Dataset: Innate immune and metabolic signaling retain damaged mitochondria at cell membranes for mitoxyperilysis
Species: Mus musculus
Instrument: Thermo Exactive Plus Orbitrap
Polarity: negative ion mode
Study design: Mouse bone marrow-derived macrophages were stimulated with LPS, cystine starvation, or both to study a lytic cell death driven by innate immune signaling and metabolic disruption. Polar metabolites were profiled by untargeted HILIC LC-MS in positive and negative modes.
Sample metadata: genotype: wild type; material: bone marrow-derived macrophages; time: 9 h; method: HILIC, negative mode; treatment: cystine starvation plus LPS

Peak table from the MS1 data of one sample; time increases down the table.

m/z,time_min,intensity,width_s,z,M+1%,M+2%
702.0589,16.81,2.9e5,12,-,-,-
330.0802,16.81,2.9e5,9,-,-,-
169.0118,16.81,2.7e5,19,-,-,-
87.0085,16.81,2.7e5,12,-,-,-
101.0243,16.81,2.6e5,9,-,-,-
497.0241,16.81,2.6e5,9,-,-,-
333.0177,16.81,2.5e5,9,-,-,-
415.0212,16.81,2.4e5,12,-,-,-
292.0025,16.81,9.1e4,46,-,-,-
98.0247,16.81,7.8e4,25,-,-,-
140.9987,16.85,4.1e5,16,-,-,-
756.0430,16.85,3.6e5,14,-,-,-
155.0325,16.85,3.4e5,62,-,-,-
143.0234,16.85,3.3e5,74,-,-,-
140.9725,16.85,2.9e5,14,-,-,-
173.0930,16.85,2.5e5,12,-,-,-
101.0607,16.85,2.3e5,16,-,-,-
744.0154,16.85,2.2e5,12,-,-,-
220.0825,16.85,2.1e5,9,-,-,-
304.8826,16.85,8.5e4,76,-,-,-
305.0810,16.85,7.5e4,30,-,-,-
180.9570,16.85,7.2e4,21,-,-,-
141.0340,16.89,5.1e5,44,-,-,-
82.0030,16.89,4.0e5,12,-,-,-
374.0054,16.89,1.9e5,16,-,-,-
826.0704,16.93,5.9e5,9,1,15,-
61.9878,16.93,3.2e5,23,-,-,-
283.2639,16.93,1.0e5,37,-,-,-
130.0510,16.97,4.5e5,18,-,-,-
210.9278,16.97,3.4e5,21,-,-,-
112.0516,17.00,8.3e5,11,-,-,-
762.0459,17.00,7.9e5,11,-,-,-
477.9872,17.00,7.9e5,23,-,-,-
352.0269,17.00,7.3e5,11,-,-,-
190.0178,17.00,7.2e5,11,-,-,-
642.9919,17.00,6.3e5,21,-,-,-
244.1300,17.00,6.0e5,9,-,-,-
241.0916,17.00,5.9e5,9,-,-,-
236.9710,17.00,5.5e5,16,-,-,-
231.9783,17.00,5.2e5,23,-,-,-
476.9892,17.00,4.9e5,18,-,-,-
733.1120,17.00,3.8e5,9,-,-,-
454.9396,17.00,3.8e5,7,-,-,-
259.1296,17.00,3.7e5,11,-,-,-
313.9815,17.00,3.3e5,16,-,-,-
145.9989,17.00,3.2e5,11,-,-,-
569.1043,17.00,3.0e5,9,-,-,-
316.9787,17.00,2.5e5,18,-,-,-
255.2327,17.00,1.9e5,25,-,-,-
559.9914,17.00,8.2e4,18,-,-,-
213.0622,17.04,8.2e5,11,-,-,-
193.0652,17.04,6.5e5,9,-,-,-
271.0910,17.04,4.8e5,7,-,-,-
275.0679,17.04,2.8e5,9,-,-,-
444.0587,17.04,2.6e5,9,-,-,-
267.1459,17.08,7.3e5,9,-,-,-
141.0607,17.08,3.0e5,53,-,-,-
391.5712,17.12,4.9e5,11,-,-,-
316.0394,17.12,4.9e5,14,-,-,-
292.1662,17.12,4.1e5,7,-,-,-
127.9965,17.12,3.8e5,18,-,-,-
141.0343,17.12,3.7e5,14,-,-,-
482.9798,17.12,3.3e5,16,-,-,-
562.9885,17.12,2.7e5,21,-,-,-
644.9926,17.12,2.4e5,21,-,-,-
319.0384,17.12,2.0e5,30,-,-,-
115.0764,17.12,5.5e4,23,-,-,-
140.9986,17.16,4.5e5,9,-,-,-
82.0031,17.16,3.9e5,16,-,-,-
797.5453,17.16,3.4e5,11,-,-,-
395.9845,17.16,2.8e5,16,-,-,-
304.9654,17.16,1.5e5,21,-,-,-
141.0420,17.16,1.4e5,25,-,-,-
141.0517,17.16,8.6e4,41,-,-,-
387.1074,17.16,8.3e4,30,-,-,-
217.0030,17.16,7.8e4,34,-,-,-
140.9822,17.16,7.5e4,30,-,-,-
195.0510,17.19,4.0e5,14,-,-,-
140.9724,17.19,3.1e5,16,-,-,-
97.0266,17.19,1.6e5,37,-,-,-
390.0004,17.19,1.5e5,18,-,-,-
346.0558,17.23,9.0e5,16,-,-,-
176.0095,17.23,7.4e5,21,-,-,-
420.9398,17.23,7.3e5,16,-,-,-
774.9968,17.23,6.6e5,18,-,-,-
198.0496,17.23,6.2e5,12,-,-,-
867.0250,17.23,6.0e5,23,2,54,-
584.9463,17.23,4.0e5,12,-,-,-
123.9020,17.23,3.3e5,9,-,-,-
526.0613,17.23,3.1e5,21,-,-,-
826.5244,17.23,2.8e5,14,-,-,-
444.0584,17.23,2.8e5,12,-,-,-
690.0702,17.23,2.7e5,21,-,-,-
693.9965,17.23,2.6e5,14,-,-,-
125.9002,17.23,2.5e5,12,-,-,-
565.0483,17.23,2.4e5,16,-,-,-
134.8648,17.23,2.1e5,18,-,-,-
141.0356,17.23,2.1e5,14,-,-,-
132.8678,17.23,1.8e5,14,-,-,-
386.9438,17.23,9.3e4,12,-,-,-
880.5513,17.23,7.0e4,16,-,-,-
61.0175,17.27,8.2e5,143,-,-,-
175.0724,17.27,8.0e5,9,-,-,-
195.0436,17.27,7.0e5,9,-,-,-
480.0002,17.27,4.0e5,16,-,-,-
140.9988,17.27,3.7e5,35,-,-,-
421.0817,17.27,3.4e5,9,-,-,-
339.0785,17.27,3.0e5,12,-,-,-
800.0526,17.27,2.9e5,16,-,-,-
882.0559,17.27,2.2e5,16,-,-,-
178.0065,17.27,2.0e5,18,-,-,-
397.9978,17.27,2.0e5,14,-,-,-
233.1545,17.27,1.9e5,44,-,-,-
785.5210,17.27,1.9e5,16,-,-,-
562.0046,17.27,1.7e5,9,-,-,-
644.0079,17.27,1.7e5,9,-,-,-
505.7679,17.27,9.0e4,65,-,-,-
131.0462,17.27,8.8e4,14,-,-,-
91.6326,17.31,7.7e5,44,-,-,-
856.0827,17.31,7.2e5,23,-,-,-
369.0891,17.31,6.5e5,7,-,-,-
606.1626,17.31,5.2e5,12,-,-,-
140.9979,17.31,3.2e5,14,-,-,-
481.9954,17.31,2.4e5,12,-,-,-
101.0243,17.31,2.4e5,9,-,-,-
233.9914,17.31,2.2e5,12,-,-,-
532.0430,17.31,1.9e5,18,-,-,-
504.0212,17.31,9.3e4,16,-,-,-
445.1577,17.35,7.0e5,9,-,-,-
385.0729,17.35,6.7e5,12,-,-,-
501.1929,17.35,5.8e5,12,-,-,-
89.0242,17.35,5.3e5,25,-,-,-
119.0349,17.35,3.3e5,12,-,-,-
445.0934,17.35,3.1e5,9,-,-,-
467.0756,17.35,2.9e5,9,-,-,-
113.0244,17.35,2.7e5,9,-,-,-
245.1139,17.35,2.1e5,16,-,-,-
209.0544,17.35,1.9e5,7,-,-,-
342.2002,17.35,9.4e4,14,-,-,-
147.9464,17.35,8.8e4,25,-,-,-
127.0512,17.35,8.4e4,12,-,-,-
203.0286,17.35,7.6e4,14,-,-,-
141.0452,17.35,6.2e4,18,-,-,-
324.0933,17.39,4.4e5,7,-,-,-
420.1091,17.39,3.7e5,16,-,-,-
328.1122,17.39,3.0e5,9,-,-,-
171.1026,17.39,9.4e4,28,-,-,-
140.0084,17.39,7.5e4,32,-,-,-
66.9162,17.39,7.2e4,60,-,-,-
229.0803,17.43,4.6e5,12,-,-,-
124.0015,17.43,2.5e5,14,-,-,-
131.9833,17.43,9.6e4,14,-,-,-
65.0843,17.43,3.9e4,21,-,-,-
894.0587,17.46,8.7e5,12,1,23,-
636.0445,17.46,6.3e5,72,-,-,-
215.0648,17.46,5.2e5,9,-,-,-
377.9923,17.46,2.5e5,9,-,-,-
345.0154,17.46,1.0e5,18,-,-,-
141.0396,17.46,9.2e4,39,-,-,-
320.1728,17.46,8.8e4,9,-,-,-
456.0088,17.50,2.1e5,14,-,-,-
499.0500,17.50,1.7e5,9,-,-,-
541.9977,17.50,9.6e4,16,-,-,-
140.9946,17.50,8.8e4,41,-,-,-
305.0798,17.50,8.3e4,46,-,-,-
184.0590,17.54,4.7e5,19,-,-,-
82.0030,17.54,4.3e5,23,-,-,-
430.0676,17.54,2.8e5,9,-,-,-
624.0031,17.54,1.9e5,16,-,-,-
134.0472,17.54,1.8e5,23,-,-,-
459.9952,17.54,1.8e5,16,-,-,-
65.0839,17.54,1.5e5,69,-,-,-
72.3213,17.54,1.4e5,164,-,-,-
129.0922,17.54,9.2e4,19,-,-,-
432.0435,17.58,7.3e5,7,-,-,-
410.0611,17.58,4.3e5,7,-,-,-
243.0595,17.58,3.8e5,9,-,-,-
578.0433,17.62,7.3e5,16,-,-,-
250.0307,17.62,5.1e5,19,-,-,-
660.0472,17.62,4.0e5,19,-,-,-
414.0370,17.62,3.7e5,9,-,-,-
742.0510,17.62,3.3e5,12,-,-,-
161.0567,17.62,3.1e5,19,-,-,-
483.0444,17.62,2.3e5,18,-,-,-
168.0278,17.66,6.7e5,19,-,-,-
437.0758,17.66,5.3e5,9,-,-,-
355.0733,17.66,5.2e5,7,-,-,-
496.0394,17.66,4.0e5,16,-,-,-
332.0338,17.66,2.7e5,14,-,-,-
141.0510,17.66,1.5e5,44,-,-,-
313.9813,17.66,1.4e5,12,-,-,-
140.9829,17.66,1.3e5,21,-,-,-
141.0490,17.66,7.7e4,23,-,-,-
217.0028,17.66,7.3e4,16,-,-,-
890.1416,17.69,7.2e5,9,-,-,-
202.0832,17.69,3.5e5,7,-,-,-
867.5276,17.69,3.4e5,19,-,-,-
480.9847,17.69,1.7e5,14,-,-,-
128.0046,17.69,6.6e4,21,-,-,-
140.9997,17.73,6.2e5,44,-,-,-
246.0413,17.73,5.5e5,23,-,-,-
141.0344,17.73,4.0e5,21,-,-,-
164.0387,17.73,3.4e5,19,-,-,-
314.0965,17.73,3.0e5,16,-,-,-
140.9731,17.73,2.9e5,35,-,-,-
304.9685,17.73,1.9e5,16,-,-,-
342.2001,17.73,1.8e5,25,-,-,-
880.5528,17.73,1.7e5,35,-,-,-
228.0488,17.73,1.7e5,16,-,-,-
345.0153,17.73,1.6e5,14,-,-,-
80.9251,17.73,1.0e5,172,-,-,-
421.1261,17.77,8.4e5,12,-,-,-
309.0677,17.77,5.8e5,16,-,-,-
563.1505,17.77,5.5e5,14,-,-,-
580.0465,17.77,5.2e5,12,-,-,-
558.0650,17.77,4.8e5,9,-,-,-
286.1881,17.77,2.4e5,12,-,-,-
61.9878,17.77,2.2e5,12,-,-,-
649.0104,17.77,1.8e5,21,-,-,-
838.0063,17.81,7.7e5,16,-,-,-
231.0985,17.81,7.3e5,7,-,-,-
391.0709,17.81,7.3e5,19,-,-,-
797.0058,17.81,6.8e5,16,1,30,-
473.0732,17.81,5.8e5,14,-,-,-
550.9475,17.81,5.5e5,25,-,-,-
555.0776,17.81,5.4e5,21,1,15,-
637.0817,17.81,4.9e5,16,-,-,-
369.0217,17.81,4.1e5,19,-,-,-
410.0610,17.81,3.6e5,9,-,-,-
801.0893,17.81,3.4e5,19,-,-,-
838.5070,17.81,2.9e5,12,-,-,-
879.5085,17.81,2.8e5,23,-,-,-
424.8984,17.81,2.8e5,16,-,-,-
797.5042,17.81,2.7e5,12,2,74,-
567.0063,17.81,2.5e5,16,-,-,-
342.8952,17.81,2.0e5,16,-,-,-
731.0137,17.81,1.8e5,16,-,-,-
141.0399,17.81,1.3e5,32,-,-,-
422.9194,17.81,8.9e4,16,-,-,-
118.9514,17.81,8.7e4,14,-,-,-
719.0176,17.81,6.4e4,25,-,-,-
692.9756,17.85,6.9e5,21,1,11,-
323.0283,17.85,6.0e5,19,-,-,-
132.0301,17.85,5.9e5,16,-,-,-
719.0850,17.85,5.4e5,14,-,-,-
128.0353,17.85,3.8e5,21,-,-,-
673.9558,17.85,3.1e5,9,-,-,-
242.9651,17.85,3.0e5,12,-,-,-
428.0587,17.85,3.0e5,23,-,-,-
127.0512,17.85,2.3e5,12,-,-,-
506.9008,17.85,2.3e5,16,-,-,-
614.0486,17.85,2.1e5,12,-,-,-
97.0267,17.85,2.0e5,23,-,-,-
403.0000,17.85,1.9e5,16,-,-,-
451.0242,17.85,1.8e5,16,-,-,-
696.0525,17.85,1.8e5,12,-,-,-
258.9129,17.85,1.7e5,16,-,-,-
215.0098,17.85,1.5e5,44,-,-,-
247.9707,17.85,8.7e4,21,-,-,-
305.1630,17.85,8.4e4,79,-,-,-
313.5242,17.89,7.9e5,9,-,-,-
879.0076,17.89,5.8e5,14,-,-,-
756.0017,17.89,5.4e5,32,-,-,-
579.0065,17.89,3.9e5,9,-,-,-
311.0145,17.89,3.4e5,12,-,-,-
497.0026,17.89,3.4e5,12,-,-,-
532.0428,17.89,3.1e5,18,-,-,-
673.9974,17.89,3.1e5,12,-,-,-
414.9994,17.89,3.0e5,14,-,-,-
300.0489,17.89,2.9e5,18,-,-,-
99.0063,17.89,2.6e5,35,-,-,-
195.0509,17.89,2.2e5,25,-,-,-
485.0028,17.89,1.7e5,32,-,-,-
715.5006,17.89,1.7e5,21,-,-,-
140.9827,17.89,1.5e5,25,-,-,-
670.9091,17.89,1.4e5,18,-,-,-
141.0504,17.89,1.4e5,9,-,-,-
339.0781,17.93,3.5e5,9,-,-,-
236.0149,17.93,2.7e5,12,-,-,-
468.9453,17.93,2.1e5,16,-,-,-
284.9618,17.93,1.9e5,14,-,-,-
555.0102,17.93,1.7e5,28,-,-,-
366.9646,17.93,1.5e5,14,-,-,-
646.0308,17.93,7.3e4,14,-,-,-
842.0669,17.96,6.7e5,18,-,-,-
127.9965,17.96,3.7e5,28,-,-,-
268.1048,17.96,2.6e5,9,-,-,-
161.9939,17.96,2.6e5,12,-,-,-
661.0102,17.96,2.0e5,12,-,-,-
160.9622,17.96,1.4e5,37,-,-,-
386.9438,17.96,9.5e4,32,-,-,-
530.9702,17.96,8.6e4,14,-,-,-
66.9162,17.96,6.7e4,82,-,-,-
460.0573,18.00,8.9e5,9,-,-,-
624.0651,18.00,8.8e5,9,-,-,-
216.0988,18.00,8.6e5,9,-,-,-
378.0543,18.00,8.2e5,12,-,-,-
542.0597,18.00,7.0e5,12,-,-,-
91.6327,18.00,6.8e5,35,-,-,-
706.0692,18.00,5.4e5,9,-,-,-
298.1019,18.00,5.0e5,9,-,-,-
82.0031,18.00,4.2e5,18,-,-,-
61.9878,18.00,2.9e5,14,-,-,-
124.0015,18.00,1.9e5,16,-,-,-
390.0002,18.00,1.5e5,32,-,-,-
340.9160,18.00,1.4e5,28,-,-,-
778.0563,18.00,8.1e4,12,-,-,-
166.9836,18.00,7.0e4,37,-,-,-
654.0128,18.00,6.4e4,14,-,-,-
185.1117,18.04,1.9e5,44,-,-,-
647.0518,18.04,1.3e5,12,-,-,-
101.0243,18.04,1.3e5,14,-,-,-
241.0940,18.08,4.3e5,9,-,-,-
635.1231,18.08,4.0e5,9,-,-,-
717.1272,18.08,4.0e5,9,-,-,-
155.0017,18.08,1.6e5,16,-,-,-
188.0425,18.08,1.5e5,19,-,-,-
140.9889,18.08,6.4e4,14,-,-,-
283.2641,18.08,6.0e4,19,-,-,-
756.5443,18.12,1.6e5,42,-,-,-
429.0587,18.12,1.4e5,14,-,-,-
131.0462,18.16,9.0e5,14,-,-,-
258.1820,18.16,5.4e5,14,-,-,-
338.0944,18.16,5.0e5,12,-,-,-
340.1853,18.16,4.0e5,16,-,-,-
502.1002,18.16,3.7e5,14,-,-,-
141.0610,18.16,3.0e5,67,-,-,-
295.0522,18.16,2.4e5,19,-,-,-
459.0580,18.16,1.9e5,14,-,-,-
255.2327,18.16,1.8e5,9,-,-,-
744.0154,18.16,1.7e5,30,-,-,-
865.0327,18.16,1.7e5,19,-,-,-
75.0083,18.16,8.2e4,49,-,-,-
97.0267,18.16,7.3e4,16,-,-,-
702.0284,18.16,7.3e4,12,-,-,-
739.0011,18.16,7.1e4,14,-,-,-
420.0973,18.20,4.5e5,14,-,-,-
666.1079,18.20,4.4e5,12,-,-,-
584.1036,18.20,4.1e5,12,-,-,-
377.0553,18.20,3.7e5,16,-,-,-
82.0030,18.20,3.7e5,12,-,-,-
830.1159,18.20,3.0e5,14,-,-,-
748.1132,18.20,2.9e5,9,-,-,-
705.0697,18.20,2.6e5,7,-,-,-
541.0602,18.20,2.2e5,14,-,-,-
538.0191,18.20,2.2e5,9,-,-,-
422.1878,18.20,2.0e5,9,-,-,-
62.1868,18.20,6.2e4,37,-,-,-
284.0862,18.24,6.3e5,7,-,-,-
211.0337,18.24,2.9e5,7,-,-,-
171.0412,18.24,1.9e5,9,-,-,-
787.0747,18.24,7.7e4,14,-,-,-
202.9408,18.27,5.4e5,9,-,-,-
337.0627,18.27,5.3e5,12,-,-,-
98.9558,18.27,5.2e5,9,-,-,-
827.0069,18.27,4.8e5,9,-,-,-
570.0210,18.27,3.2e5,23,-,-,-
322.0444,18.27,2.4e5,28,-,-,-
293.0363,18.27,2.3e5,9,-,-,-
274.1040,18.27,2.1e5,7,-,-,-
662.9586,18.27,2.0e5,9,-,-,-
506.8913,18.27,1.7e5,9,-,-,-
129.0557,18.27,1.5e5,35,-,-,-
140.0086,18.27,1.4e5,37,-,-,-
140.9829,18.27,1.1e5,9,-,-,-
85.0292,18.27,5.1e4,37,-,-,-
339.0395,18.31,6.3e5,14,-,-,-
255.0595,18.31,4.8e5,12,-,-,-
419.0657,18.31,4.1e5,12,-,-,-
868.0101,18.31,3.9e5,9,-,-,-
786.0066,18.31,3.8e5,9,-,-,-
665.0752,18.31,2.9e5,12,-,-,-
221.0666,18.31,2.8e5,23,-,-,-
482.2543,18.31,2.5e5,37,-,-,-
447.9848,18.31,2.5e5,14,-,-,-
548.0376,18.31,2.4e5,28,-,-,-
501.0686,18.31,2.2e5,9,-,-,-
97.0268,18.31,1.8e5,12,-,-,-
583.0724,18.31,1.7e5,12,-,-,-
377.0854,18.31,1.7e5,7,-,-,-
821.0055,18.31,1.4e5,21,-,-,-
477.9867,18.31,1.4e5,23,-,-,-
281.0876,18.31,6.0e4,16,-,-,-
341.1089,18.35,7.6e5,21,1,8,-
384.0324,18.35,7.1e5,16,1,19,-
91.6329,18.35,4.8e5,19,-,-,-
215.0327,18.35,4.5e5,9,-,-,-
303.0695,18.35,3.7e5,21,-,-,-
867.0242,18.35,3.5e5,49,-,-,-
483.1323,18.35,2.9e5,14,-,-,-
633.9568,18.35,1.8e5,16,-,-,-
816.0327,18.35,1.8e5,21,-,-,-
443.0238,18.35,1.5e5,12,-,-,-
363.0909,18.35,1.5e5,12,-,-,-
87.0085,18.35,1.4e5,12,-,-,-
125.0243,18.35,1.4e5,12,-,-,-
417.9982,18.39,8.6e5,9,-,-,-
217.0828,18.39,5.9e5,7,-,-,-
664.0084,18.39,5.1e5,12,-,-,-
466.0350,18.39,3.8e5,21,-,-,-
